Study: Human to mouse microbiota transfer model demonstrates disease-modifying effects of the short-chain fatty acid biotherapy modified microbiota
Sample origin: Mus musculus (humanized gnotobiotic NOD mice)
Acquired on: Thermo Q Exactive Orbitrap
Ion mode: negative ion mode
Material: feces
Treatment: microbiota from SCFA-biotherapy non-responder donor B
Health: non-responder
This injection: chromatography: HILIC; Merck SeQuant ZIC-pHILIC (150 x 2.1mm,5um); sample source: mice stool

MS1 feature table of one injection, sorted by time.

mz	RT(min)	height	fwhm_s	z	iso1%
248.0575	9.95	5.6e5	25	-	-
111.0449	9.95	3.4e5	74	-	-
130.0507	9.95	3.0e5	22	-	-
193.5522	9.95	2.8e5	7	-	-
323.1231	9.95	2.6e5	5	-	-
357.1303	9.95	2.6e5	23	-	-
231.1347	9.95	2.5e5	6	-	-
165.0226	9.97	1.6e6	35	-	-
330.1159	9.97	1.2e6	33	2	29
275.1014	9.97	1.0e6	17	-	-
167.0347	9.97	8.1e5	17	-	-
218.1027	9.97	7.2e5	64	-	-
196.9924	9.97	4.4e5	15	-	-
380.1536	9.97	3.1e5	15	-	-
259.0453	9.97	2.5e5	22	-	-
323.0769	9.98	2.2e6	27	1	17
387.1079	9.98	1.8e6	18	-	-
184.0726	9.98	8.0e5	40	-	-
263.0226	9.98	4.8e5	18	-	-
412.0550	9.98	4.2e5	11	-	-
146.0457	9.98	3.8e5	21	-	-
174.0406	9.98	3.3e5	23	-	-
244.1183	9.98	3.3e5	52	-	-
156.0776	9.98	2.7e5	13	-	-
344.1341	9.98	2.5e5	11	-	-
201.1130	10.00	1.3e6	44	-	-
122.0659	10.00	9.2e5	14	-	-
659.3322	10.00	7.3e5	15	-	-
421.1605	10.00	4.8e5	19	-	-
270.0613	10.00	4.8e5	24	-	-
100.0528	10.00	3.9e5	16	-	-
243.0982	10.00	3.9e5	22	-	-
334.0599	10.00	3.5e5	33	-	-
493.1116	10.00	3.5e5	11	-	-
500.1073	10.00	3.2e5	11	-	-
225.0516	10.00	2.8e5	15	-	-
400.1240	10.00	2.4e5	22	-	-
207.0170	10.01	1.2e6	13	-	-
193.0501	10.01	1.2e6	22	-	-
206.9699	10.01	1.0e6	10	-	-
265.1191	10.01	1.0e6	12	-	-
129.0192	10.01	5.8e5	43	-	-
171.0296	10.01	5.5e5	28	-	-
495.1822	10.01	3.7e5	43	-	-
197.0819	10.01	3.5e5	27	-	-
461.1231	10.01	3.4e5	9	-	-
268.9969	10.01	3.1e5	11	-	-
204.9810	10.03	4.4e5	11	-	-
315.1201	10.03	3.1e5	15	-	-
394.1133	10.03	3.0e5	23	-	-
485.0955	10.03	2.9e5	5	-	-
87.0449	10.03	2.9e5	25	-	-
287.0232	10.03	2.9e5	5	-	-
222.0992	10.03	2.7e5	14	-	-
293.1131	10.03	2.7e5	12	-	-
331.1018	10.04	1.2e6	21	-	-
158.0456	10.04	1.1e6	34	-	-
343.1504	10.04	5.9e5	20	-	-
339.1190	10.04	4.3e5	34	-	-
339.1555	10.04	2.9e5	20	-	-
179.0017	10.04	2.9e5	8	-	-
531.1008	10.04	2.9e5	14	-	-
301.1519	10.04	2.8e5	17	-	-
228.9784	10.06	2.4e6	15	-	-
326.0873	10.06	3.2e5	24	-	-
386.1452	10.06	3.2e5	16	-	-
185.1055	10.06	3.2e5	30	-	-
406.0820	10.06	2.8e5	5	-	-
121.0580	10.06	2.7e5	7	-	-
221.1028	10.06	2.5e5	11	-	-
379.1498	10.07	9.4e5	22	-	-
513.0905	10.07	5.3e5	13	-	-
389.1076	10.07	3.2e5	12	-	-
415.0002	10.07	3.0e5	8	-	-
477.1869	10.07	2.7e5	18	-	-
283.1176	10.07	2.6e5	16	-	-
436.9813	10.07	2.5e5	5	-	-
209.0926	10.07	2.5e5	11	-	-
198.0770	10.09	1.7e6	24	-	-
388.1129	10.09	5.2e5	18	-	-
268.9710	10.09	3.3e5	10	-	-
476.0849	10.09	2.4e5	9	-	-
563.1394	10.10	1.5e6	24	1	30
207.0130	10.10	8.1e5	15	-	-
350.1353	10.10	3.7e5	15	-	-
347.0963	10.10	2.9e5	35	-	-
301.0556	10.10	2.5e5	17	-	-
149.0719	10.12	7.3e5	21	-	-
349.0937	10.12	4.2e5	23	-	-
248.0771	10.12	3.1e5	8	-	-
541.2069	10.12	2.9e5	11	-	-
205.0907	10.12	2.7e5	8	-	-
209.0463	10.12	2.6e5	4	-	-
285.1089	10.13	1.8e6	48	1	10
391.1225	10.13	4.4e5	44	-	-
537.1231	10.13	2.5e5	8	-	-
232.0539	10.13	2.4e5	14	-	-
292.1399	10.15	1.5e6	56	1	15
267.0177	10.15	1.4e6	25	-	-
141.0192	10.15	6.0e5	19	-	-
347.1247	10.15	5.4e5	16	-	-
273.1340	10.15	4.0e5	124	-	-
413.1559	10.15	4.0e5	34	-	-
401.1071	10.15	3.5e5	52	-	-
402.1390	10.15	3.0e5	39	-	-
317.1353	10.15	2.8e5	6	-	-
357.0817	10.15	2.7e5	39	-	-
126.0558	10.16	5.8e5	21	-	-
87.0086	10.16	4.2e5	13	-	-
465.1501	10.16	4.2e5	20	-	-
257.1143	10.16	4.0e5	32	-	-
237.0402	10.16	3.0e5	29	-	-
116.0351	10.16	2.8e5	28	-	-
135.0311	10.18	2.3e6	14	-	-
321.0821	10.18	5.5e5	93	-	-
266.0892	10.18	2.9e5	20	-	-
319.1026	10.19	4.9e5	23	-	-
121.0293	10.19	4.5e5	31	-	-
223.0819	10.19	3.7e5	26	-	-
261.0864	10.19	3.2e5	20	-	-
577.2973	10.19	3.1e5	14	-	-
220.0724	10.21	1.8e6	28	-	-
399.1770	10.21	5.9e5	19	-	-
112.0514	10.21	4.1e5	19	-	-
195.0327	10.21	3.8e5	13	-	-
477.1874	10.21	2.4e5	12	-	-
273.1817	10.22	2.2e6	15	1	21
226.0830	10.22	1.2e6	15	-	-
260.0865	10.22	5.7e5	26	-	-
194.0820	10.22	3.4e5	26	-	-
276.0731	10.22	3.4e5	21	-	-
157.0131	10.22	3.3e5	10	-	-
122.0612	10.22	2.9e5	29	-	-
392.1200	10.22	2.8e5	11	-	-
249.0613	10.24	2.8e6	18	-	-
212.0315	10.24	1.6e6	21	-	-
196.0724	10.24	1.3e6	27	-	-
353.1345	10.24	2.8e5	23	-	-
372.1289	10.25	4.4e5	94	-	-
593.1499	10.25	4.1e5	24	-	-
397.1324	10.25	3.0e5	23	-	-
213.0071	10.25	2.9e5	9	-	-
228.0988	10.27	2.0e6	40	-	-
149.0816	10.27	1.1e6	20	-	-
278.1240	10.27	8.5e5	24	-	-
155.0824	10.27	3.3e5	15	-	-
143.0460	10.27	2.4e5	15	-	-
514.3244	10.28	3.8e5	60	-	-
309.1008	10.28	3.6e5	36	-	-
388.1218	10.28	3.1e5	23	-	-
255.0870	10.28	2.9e5	14	-	-
412.1868	10.28	2.8e5	12	-	-
140.0352	10.28	2.7e5	35	-	-
245.0301	10.28	2.5e5	13	-	-
201.0403	10.30	2.2e6	23	1	9
213.0237	10.30	9.2e5	25	-	-
225.0376	10.30	3.7e5	13	-	-
410.1306	10.30	2.9e5	31	-	-
307.0823	10.31	1.0e6	39	-	-
176.0463	10.31	7.1e5	20	-	-
273.0974	10.31	5.6e5	38	-	-
406.1310	10.31	3.2e5	7	-	-
213.0322	10.31	2.5e5	11	-	-
181.0365	10.33	1.5e6	15	-	-
253.1306	10.33	5.2e5	15	-	-
153.0390	10.33	3.6e5	18	-	-
463.1716	10.33	2.9e5	23	-	-
487.3044	10.33	2.6e5	24	-	-
307.1298	10.34	1.4e6	17	1	18
284.0436	10.34	1.1e6	24	-	-
265.0933	10.34	9.4e5	82	-	-
87.0086	10.34	5.2e5	19	-	-
326.1088	10.34	4.6e5	27	-	-
294.0838	10.34	3.0e5	22	-	-
276.1085	10.36	4.5e5	72	-	-
210.0880	10.36	3.7e5	19	-	-
311.0765	10.36	3.2e5	26	-	-
390.1633	10.36	3.1e5	13	-	-
433.1125	10.36	2.8e5	18	-	-
461.0976	10.36	2.7e5	8	-	-
262.0716	10.37	6.0e5	15	-	-
315.1203	10.37	2.8e5	23	-	-
297.0611	10.39	4.5e5	25	-	-
215.0664	10.39	3.3e5	54	-	-
159.5351	10.39	3.3e5	15	-	-
85.0293	10.39	2.8e5	62	-	-
173.0566	10.41	1.4e6	25	-	-
263.0771	10.41	1.3e6	150	-	-
327.0935	10.41	4.7e5	14	-	-
157.0615	10.41	4.3e5	44	-	-
677.3410	10.41	3.7e5	20	-	-
317.1244	10.41	3.4e5	5	-	-
228.0750	10.41	3.2e5	17	-	-
271.0819	10.42	2.3e6	28	-	-
91.0399	10.42	1.8e6	9	-	-
224.9839	10.42	5.9e5	24	-	-
230.1141	10.42	4.4e5	63	-	-
289.1652	10.42	3.9e5	22	-	-
284.0969	10.42	3.7e5	18	-	-
116.0715	10.42	3.7e5	47	-	-
